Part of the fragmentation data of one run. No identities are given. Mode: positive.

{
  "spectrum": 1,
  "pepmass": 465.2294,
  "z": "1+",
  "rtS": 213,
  "mz_values": [407.1866, 408.1903, 435.2187, 465.2355],
  "intensity_values": [4, 1, 1, 100]
}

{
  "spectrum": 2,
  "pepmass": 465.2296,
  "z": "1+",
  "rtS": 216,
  "mz_values": [123.0798, 135.0791, 229.0846, 267.1359, 313.1066, 317.1497, 331.1194, 337.1434, 339.1192, 341.1383, 355.1512, 359.1510, 373.1290, 383.1450, 387.1507, 401.1263, 401.1627, 403.1362, 405.1570, 419.1339, 419.1786, 421.1453, 421.2653, 429.1598, 433.1566, 447.1183, 447.1787, 465.2307],
  "intensity_values": [1, 1, 1, 1, 1, 2, 1, 1, 1, 1, 1, 1, 1, 1, 1, 1, 1, 1, 1, 1, 1, 1, 1, 2, 1, 3, 4, 100]
}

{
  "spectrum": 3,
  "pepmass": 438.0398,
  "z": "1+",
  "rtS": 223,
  "mz_values": [87.0308, 112.0387, 146.0441, 166.0974, 173.0952, 178.0854, 191.1059, 192.1007, 206.1165, 213.9350, 220.0949, 220.1318, 234.1112, 238.1062, 248.1267, 251.1141, 252.1218, 253.1252, 264.1219, 265.1296, 266.1373, 267.1410, 293.1241, 296.1115, 310.1273, 311.1347, 312.1377, 438.0390],
  "intensity_values": [7, 5, 6, 7, 6, 6, 9, 16, 5, 6, 7, 8, 5, 43, 11, 8, 60, 5, 7, 16, 100, 10, 10, 29, 9, 62, 7, 14]
}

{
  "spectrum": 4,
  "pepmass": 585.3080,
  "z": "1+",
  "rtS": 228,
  "mz_values": [184.0722, 567.2961, 568.3001, 585.3065],
  "intensity_values": [1, 12, 3, 100]
}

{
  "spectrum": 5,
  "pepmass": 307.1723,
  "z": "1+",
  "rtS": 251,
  "mz_values": [185.1356, 186.1389, 307.1718],
  "intensity_values": [100, 8, 75]
}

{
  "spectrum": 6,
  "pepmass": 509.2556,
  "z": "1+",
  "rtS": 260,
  "mz_values": [95.0486, 97.0641, 123.0795, 147.0805, 151.0746, 163.1111, 165.0904, 166.1217, 200.1184, 201.0895, 203.1054, 205.0847, 215.1046, 219.0632, 227.1057, 231.0992, 259.0954, 272.1207, 273.1103, 299.1270, 409.1612, 431.1803, 438.1632, 447.1988, 477.1712, 491.1489, 491.1917, 509.2506],
  "intensity_values": [2, 1, 2, 2, 2, 2, 3, 1, 1, 2, 2, 2, 1, 1, 2, 1, 2, 2, 2, 1, 2, 2, 1, 3, 4, 5, 5, 100]
}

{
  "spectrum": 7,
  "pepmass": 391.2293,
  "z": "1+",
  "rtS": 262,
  "mz_values": [229.1219, 271.1314, 281.1529, 285.1110, 285.1472, 299.1266, 313.1435, 327.1222, 327.1568, 329.1369, 331.1231, 341.1106, 345.1345, 345.1730, 347.1454, 355.1546, 359.1188, 359.1591, 373.1262, 373.1705, 391.2278],
  "intensity_values": [1, 1, 1, 1, 1, 1, 1, 1, 1, 1, 1, 1, 1, 1, 1, 1, 1, 1, 1, 2, 100]
}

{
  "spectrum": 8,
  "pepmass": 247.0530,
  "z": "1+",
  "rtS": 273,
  "mz_values": [173.0954, 187.0742, 187.1108, 201.0892, 201.1266, 219.0587, 219.0964, 219.1368, 227.0475, 229.0848, 229.1189, 241.0634, 247.0526],
  "intensity_values": [1, 1, 1, 1, 1, 1, 1, 1, 1, 1, 1, 1, 100]
}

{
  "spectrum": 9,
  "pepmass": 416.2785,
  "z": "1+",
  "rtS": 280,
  "mz_values": [138.1271, 177.1503, 178.1581, 188.1424, 190.1581, 191.1623, 218.1890, 259.1315, 274.2153, 275.2184, 370.2734, 380.2570, 398.2671, 399.2702, 416.2798],
  "intensity_values": [4, 5, 4, 3, 21, 3, 4, 3, 43, 8, 3, 11, 90, 25, 100]
}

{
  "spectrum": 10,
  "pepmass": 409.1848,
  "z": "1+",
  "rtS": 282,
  "mz_values": [127.0381, 214.1796, 243.0660, 271.1316, 285.1118, 285.1443, 299.1274, 303.1226, 327.1205, 327.1571, 331.1146, 331.1545, 343.0480, 345.1326, 345.1674, 347.1469, 349.1294, 349.1669, 355.1531, 363.1432, 365.1565, 373.1266, 373.1638, 377.1213, 377.1661, 391.1301, 391.1837, 409.1867],
  "intensity_values": [15, 13, 8, 8, 9, 9, 9, 8, 10, 8, 10, 8, 11, 15, 11, 10, 8, 9, 8, 13, 8, 8, 13, 13, 8, 21, 15, 100]
}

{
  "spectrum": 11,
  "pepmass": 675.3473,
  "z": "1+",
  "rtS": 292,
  "mz_values": [176.1060, 177.1101, 206.1164, 216.1012, 234.1112, 601.3444, 602.3478, 675.3445],
  "intensity_values": [24, 3, 2, 1, 3, 23, 10, 100]
}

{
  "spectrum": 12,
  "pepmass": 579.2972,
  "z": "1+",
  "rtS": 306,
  "mz_values": [175.1102, 184.0720, 229.1200, 253.1408, 561.2138, 579.2932],
  "intensity_values": [1, 2, 1, 1, 3, 100]
}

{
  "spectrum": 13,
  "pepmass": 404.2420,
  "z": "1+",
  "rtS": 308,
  "mz_values": [344.2202, 404.2383],
  "intensity_values": [36, 100]
}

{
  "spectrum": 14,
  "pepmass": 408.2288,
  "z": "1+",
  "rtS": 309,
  "mz_values": [354.2410, 390.2180, 408.2244],
  "intensity_values": [5, 100, 68]
}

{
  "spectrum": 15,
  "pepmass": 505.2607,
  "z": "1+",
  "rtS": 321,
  "mz_values": [107.0853, 109.0637, 125.0591, 133.1004, 135.0793, 140.1063, 149.0953, 151.0746, 153.0554, 161.0958, 163.0742, 205.1217, 207.1362, 219.1014, 273.1103, 281.1156, 341.1355, 367.1885, 413.1923, 423.1750, 443.1979, 445.1830, 459.1943, 461.1777, 473.1792, 487.1895, 487.2384, 505.2564],
  "intensity_values": [2, 1, 2, 1, 2, 2, 2, 2, 1, 2, 1, 1, 1, 2, 1, 1, 1, 1, 1, 1, 2, 1, 2, 2, 2, 3, 2, 100]
}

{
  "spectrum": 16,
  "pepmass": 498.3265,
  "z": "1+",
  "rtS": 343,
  "mz_values": [89.0590, 133.0852, 215.1267, 216.1300, 259.1523, 260.1566, 303.1782, 304.1813, 347.2032, 435.2566],
  "intensity_values": [5, 5, 100, 17, 22, 4, 20, 6, 9, 6]
}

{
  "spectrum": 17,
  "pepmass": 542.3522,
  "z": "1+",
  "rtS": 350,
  "mz_values": [52.9995, 60.9136, 75.0619, 77.8968, 88.1259, 120.9850, 133.0851, 134.9374, 150.1279, 158.1649, 163.1521, 166.9391, 215.1266, 259.1526, 303.1800, 322.0635, 440.7554, 440.8111, 524.1913],
  "intensity_values": [5, 5, 5, 6, 5, 6, 6, 7, 6, 9, 5, 6, 100, 27, 19, 6, 6, 6, 6]
}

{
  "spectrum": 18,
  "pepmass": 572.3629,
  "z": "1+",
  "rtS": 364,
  "mz_values": [133.0846, 142.1211, 199.1317, 201.1461, 273.1678, 474.3499],
  "intensity_values": [4, 7, 100, 4, 43, 5]
}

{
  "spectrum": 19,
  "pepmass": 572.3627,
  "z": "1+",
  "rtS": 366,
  "mz_values": [57.0235, 89.0589, 123.0410, 133.0855, 142.0326, 183.1356, 197.1160, 199.1318, 200.1341, 243.1558, 273.1684, 572.3621],
  "intensity_values": [4, 4, 4, 4, 3, 6, 5, 100, 8, 4, 34, 34]
}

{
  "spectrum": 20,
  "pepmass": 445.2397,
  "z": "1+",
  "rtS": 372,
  "mz_values": [121.1008, 133.1007, 135.0795, 151.0743, 163.0747, 173.0952, 203.1052, 243.1376, 263.1623, 292.2639, 339.1573, 339.1936, 353.1731, 353.2097, 363.1552, 363.1933, 367.1515, 367.1876, 381.1671, 381.2050, 383.1821, 385.1635, 399.1773, 399.2162, 401.1910, 409.2005, 427.1625, 427.2125],
  "intensity_values": [40, 37, 40, 49, 47, 36, 38, 51, 49, 73, 55, 36, 38, 38, 46, 50, 39, 43, 57, 71, 50, 46, 66, 36, 74, 70, 76, 100]
}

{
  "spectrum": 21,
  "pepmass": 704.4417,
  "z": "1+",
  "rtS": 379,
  "mz_values": [89.0594, 107.0702, 109.1004, 133.0859, 165.1048, 173.1168, 199.1317, 200.1351, 225.1478, 266.3337, 273.1678, 274.1733, 297.0062, 335.7880, 339.6611, 453.6606, 506.2884],
  "intensity_values": [8, 4, 4, 9, 3, 5, 100, 25, 6, 3, 32, 10, 3, 4, 3, 3, 3]
}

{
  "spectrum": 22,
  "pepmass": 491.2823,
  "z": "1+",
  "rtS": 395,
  "mz_values": [97.0639, 109.0637, 137.0583, 151.0741, 159.1152, 161.0951, 175.1102, 181.0841, 185.0932, 189.0885, 189.1253, 191.1058, 203.1048, 217.1229, 219.1371, 235.0938, 245.1158, 253.1574, 271.1295, 299.1602, 363.1743, 370.2269, 429.2213, 437.2247, 445.2257, 447.2348, 459.1576, 473.2076],
  "intensity_values": [47, 44, 42, 53, 40, 59, 62, 44, 46, 44, 45, 40, 41, 40, 41, 42, 40, 39, 52, 44, 60, 40, 54, 40, 51, 69, 52, 100]
}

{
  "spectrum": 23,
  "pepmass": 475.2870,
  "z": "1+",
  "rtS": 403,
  "mz_values": [83.0853, 95.0852, 109.0647, 121.1010, 123.0801, 125.0962, 133.1010, 135.1164, 149.0960, 161.0956, 165.0914, 175.1111, 177.0907, 201.1281, 203.1063, 205.1217, 243.1373, 271.1676, 277.0970, 337.1774, 377.1954, 411.2136, 415.2186, 431.2007, 439.2053, 457.1791, 457.2202, 475.2849],
  "intensity_values": [1, 1, 1, 1, 1, 1, 1, 1, 1, 1, 1, 1, 1, 1, 1, 1, 1, 1, 1, 1, 1, 1, 1, 1, 1, 1, 1, 100]
}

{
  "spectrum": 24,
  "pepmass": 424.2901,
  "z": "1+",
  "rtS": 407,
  "mz_values": [54.0250, 63.0370, 74.0960, 84.9661, 117.9920, 122.0201, 142.0656, 194.8104, 207.0900, 208.0942, 213.1476, 215.1251, 229.1422, 236.0999, 236.1504, 251.9162, 264.0444, 347.2068, 389.1538, 392.1663, 406.2744],
  "intensity_values": [6, 6, 6, 5, 5, 5, 5, 6, 21, 34, 31, 6, 100, 11, 7, 6, 6, 6, 9, 6, 22]
}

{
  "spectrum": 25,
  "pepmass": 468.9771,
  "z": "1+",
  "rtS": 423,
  "mz_values": [169.0122, 174.0666, 175.0744, 186.0148, 300.9705, 324.0611, 326.9492, 341.1917, 342.0717, 468.9752],
  "intensity_values": [5, 12, 5, 2, 1, 1, 1, 1, 1, 100]
}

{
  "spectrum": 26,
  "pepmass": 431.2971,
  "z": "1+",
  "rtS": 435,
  "mz_values": [430.2480, 431.2578, 431.3013],
  "intensity_values": [1, 29, 100]
}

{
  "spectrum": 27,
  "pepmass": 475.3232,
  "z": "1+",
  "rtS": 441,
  "mz_values": [81.0695, 95.0848, 109.0639, 121.0999, 131.0847, 135.1155, 137.0953, 145.1005, 149.0949, 151.0750, 157.0997, 161.0949, 163.0749, 173.0946, 175.1100, 201.1265, 213.1261, 233.1529, 247.1321, 259.1308, 299.1262, 347.1805, 383.1809, 439.2054, 443.2041, 457.2177, 457.2635, 475.3268],
  "intensity_values": [2, 1, 1, 1, 1, 1, 1, 1, 2, 2, 1, 1, 1, 1, 1, 1, 1, 1, 1, 1, 1, 3, 1, 2, 1, 2, 2, 100]
}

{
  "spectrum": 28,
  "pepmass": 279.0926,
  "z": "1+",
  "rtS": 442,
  "mz_values": [205.1214, 219.0555, 219.0983, 219.1355, 233.1159, 233.1512, 247.1311, 251.1057, 251.1419, 261.1457, 261.1836, 279.0920],
  "intensity_values": [1, 2, 1, 1, 1, 1, 1, 1, 1, 2, 1, 100]
}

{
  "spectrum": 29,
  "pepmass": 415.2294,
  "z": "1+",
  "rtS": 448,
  "mz_values": [89.0590, 95.0848, 107.0850, 109.1006, 119.0844, 123.0793, 125.0949, 133.0851, 133.1004, 161.0955, 163.1111, 173.0951, 203.1061, 205.1215, 211.1488, 217.1209, 309.1820, 323.1990, 337.1782, 341.1709, 351.1933, 353.2064, 355.1865, 369.2018, 371.2177, 383.1831, 397.1983, 397.2400],
  "intensity_values": [95, 35, 36, 37, 38, 37, 38, 90, 33, 36, 35, 33, 43, 32, 32, 33, 46, 47, 35, 39, 52, 34, 55, 58, 62, 43, 100, 74]
}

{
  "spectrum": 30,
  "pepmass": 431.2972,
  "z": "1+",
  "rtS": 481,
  "mz_values": [95.0853, 107.0854, 109.0644, 119.0855, 123.0801, 149.0961, 151.0749, 163.1114, 165.0908, 187.1113, 189.1281, 203.1062, 233.1168, 236.0545, 255.1364, 257.1532, 339.1924, 353.1734, 367.1877, 367.2245, 371.2204, 381.2027, 385.2370, 387.2140, 399.1803, 413.1906, 413.2314, 431.2963],
  "intensity_values": [1, 1, 1, 1, 1, 1, 2, 1, 1, 1, 1, 1, 1, 1, 1, 1, 1, 1, 1, 1, 1, 1, 2, 1, 1, 1, 2, 100]
}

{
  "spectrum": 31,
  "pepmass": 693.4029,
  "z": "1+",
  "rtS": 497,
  "mz_values": [53.0501, 54.9480, 56.0026, 63.8913, 75.9443, 95.0859, 98.9454, 119.8784, 274.1769, 278.1005, 332.4031, 387.2304, 417.0383, 485.8668, 693.4057],
  "intensity_values": [6, 5, 5, 6, 6, 6, 6, 5, 6, 6, 7, 6, 6, 6, 100]
}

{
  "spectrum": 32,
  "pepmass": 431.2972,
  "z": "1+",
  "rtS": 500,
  "mz_values": [107.0844, 109.1007, 119.0848, 121.0643, 121.1009, 123.0794, 133.1006, 135.0794, 145.1003, 149.0950, 159.1163, 161.0954, 161.1313, 163.1108, 171.1157, 173.1320, 177.0894, 187.1119, 195.1370, 199.1099, 205.1214, 303.1559, 353.1724, 367.2216, 371.1819, 399.1764, 413.2267, 431.2950],
  "intensity_values": [1, 1, 1, 1, 1, 1, 1, 1, 1, 1, 1, 1, 1, 1, 1, 1, 1, 1, 1, 1, 1, 1, 1, 1, 1, 1, 1, 100]
}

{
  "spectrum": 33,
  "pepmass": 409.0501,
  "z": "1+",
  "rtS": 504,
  "mz_values": [68.9335, 95.0847, 109.1001, 119.0851, 121.1005, 123.0798, 127.0741, 133.1003, 139.1112, 149.0944, 151.0745, 159.1154, 173.0939, 175.1106, 187.1104, 195.1163, 209.1343, 211.1111, 213.1263, 223.1109, 243.1379, 269.1881, 317.1826, 365.2049, 390.6748, 391.1886, 391.2242, 391.2614],
  "intensity_values": [43, 65, 41, 43, 66, 53, 45, 74, 41, 37, 64, 76, 43, 43, 57, 47, 36, 38, 50, 53, 43, 37, 59, 43, 36, 54, 72, 100]
}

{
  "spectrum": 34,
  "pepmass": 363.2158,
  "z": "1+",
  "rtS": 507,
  "mz_values": [107.0847, 109.0637, 109.1001, 121.0999, 129.0539, 133.0999, 135.0793, 151.0739, 159.1153, 199.1100, 201.1256, 215.1059, 221.0786, 229.1205, 247.1305, 253.1570, 271.1680, 275.1263, 285.1457, 285.1830, 289.1408, 303.1927, 307.1509, 313.1779, 327.1925, 331.1887, 345.2049, 363.2122],
  "intensity_values": [2, 2, 2, 2, 20, 2, 2, 2, 3, 2, 2, 4, 2, 2, 2, 2, 5, 4, 2, 3, 5, 4, 3, 4, 2, 15, 8, 100]
}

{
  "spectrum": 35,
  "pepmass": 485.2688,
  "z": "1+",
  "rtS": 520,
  "mz_values": [139.0148, 213.0512, 285.2412, 405.2399],
  "intensity_values": [19, 8, 100, 5]
}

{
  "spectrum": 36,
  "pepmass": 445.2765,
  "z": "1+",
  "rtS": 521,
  "mz_values": [444.2613, 445.2747],
  "intensity_values": [1, 100]
}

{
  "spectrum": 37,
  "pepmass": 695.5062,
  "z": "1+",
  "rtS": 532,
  "mz_values": [84.9139, 92.9512, 135.0801, 135.1057, 151.0744, 233.7598, 241.1223, 407.3075, 408.3072, 469.2742, 523.3104, 523.3835, 531.2478, 567.2850, 683.7181],
  "intensity_values": [41, 54, 54, 45, 57, 42, 52, 54, 44, 99, 82, 52, 74, 100, 44]
}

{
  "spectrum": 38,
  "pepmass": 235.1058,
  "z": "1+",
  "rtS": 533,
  "mz_values": [111.0530, 151.0383, 152.0415, 235.1051],
  "intensity_values": [22, 53, 3, 100]
}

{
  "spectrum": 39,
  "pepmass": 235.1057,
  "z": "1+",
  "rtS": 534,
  "mz_values": [111.0530, 151.0383, 235.1052],
  "intensity_values": [17, 47, 100]
}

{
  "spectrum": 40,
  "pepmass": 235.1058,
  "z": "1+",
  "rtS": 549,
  "mz_values": [111.0529, 151.0382, 175.0748, 175.1109, 179.0695, 189.1266, 217.1212, 235.1052],
  "intensity_values": [14, 42, 3, 6, 4, 3, 70, 100]
}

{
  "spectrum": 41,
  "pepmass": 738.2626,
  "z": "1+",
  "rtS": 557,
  "mz_values": [400.2311, 440.2624, 511.3217, 512.3242, 574.3709, 575.3743, 576.3866, 577.3871, 610.3466],
  "intensity_values": [6, 4, 3, 4, 100, 13, 25, 4, 5]
}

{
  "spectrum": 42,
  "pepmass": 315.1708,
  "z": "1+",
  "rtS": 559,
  "mz_values": [114.9608, 153.1017, 154.1079, 170.0850, 181.0860, 186.1642, 283.1133, 315.1697],
  "intensity_values": [3, 3, 34, 65, 2, 3, 3, 100]
}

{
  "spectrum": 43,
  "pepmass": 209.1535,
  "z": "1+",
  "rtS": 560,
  "mz_values": [209.0378, 209.0956, 209.1154, 209.1323, 209.1523],
  "intensity_values": [14, 8, 3, 10, 100]
}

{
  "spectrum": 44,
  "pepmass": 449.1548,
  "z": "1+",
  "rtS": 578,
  "mz_values": [155.0096, 313.2729, 383.0953, 385.1097, 403.1212, 408.1250, 421.1317, 426.1370, 444.1476, 449.1547],
  "intensity_values": [3, 4, 4, 3, 17, 12, 67, 100, 72, 20]
}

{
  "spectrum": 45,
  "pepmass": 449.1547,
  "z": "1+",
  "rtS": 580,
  "mz_values": [383.0960, 385.1087, 403.1209, 408.1256, 421.1317, 426.1372, 444.1477, 449.1555],
  "intensity_values": [6, 3, 21, 13, 71, 100, 73, 18]
}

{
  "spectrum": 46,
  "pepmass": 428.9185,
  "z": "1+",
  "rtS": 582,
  "mz_values": [144.9183, 208.9985, 210.0067, 211.0149, 212.0034, 248.0222, 250.0189, 261.0303, 263.0260, 318.9906, 390.9451, 392.9399, 428.9171],
  "intensity_values": [3, 1, 28, 2, 7, 7, 3, 5, 1, 3, 3, 11, 100]
}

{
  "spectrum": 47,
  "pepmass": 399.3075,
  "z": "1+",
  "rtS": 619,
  "mz_values": [399.2680, 399.3067],
  "intensity_values": [100, 19]
}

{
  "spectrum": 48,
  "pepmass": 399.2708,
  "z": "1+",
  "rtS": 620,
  "mz_values": [142.9376, 399.2651],
  "intensity_values": [1, 100]
}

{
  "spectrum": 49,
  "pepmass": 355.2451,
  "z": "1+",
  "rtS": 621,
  "mz_values": [355.2438, 355.2793],
  "intensity_values": [100, 60]
}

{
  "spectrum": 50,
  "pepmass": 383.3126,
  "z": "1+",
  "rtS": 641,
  "mz_values": [382.1202, 382.3313, 383.1276, 383.2740, 383.3119],
  "intensity_values": [2, 1, 43, 16, 100]
}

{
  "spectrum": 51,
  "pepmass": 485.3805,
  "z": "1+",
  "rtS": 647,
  "mz_values": [485.1933, 485.3792],
  "intensity_values": [40, 100]
}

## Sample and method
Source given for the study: environmental samples
Acquired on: LTQ Orbitrap Elite
Material: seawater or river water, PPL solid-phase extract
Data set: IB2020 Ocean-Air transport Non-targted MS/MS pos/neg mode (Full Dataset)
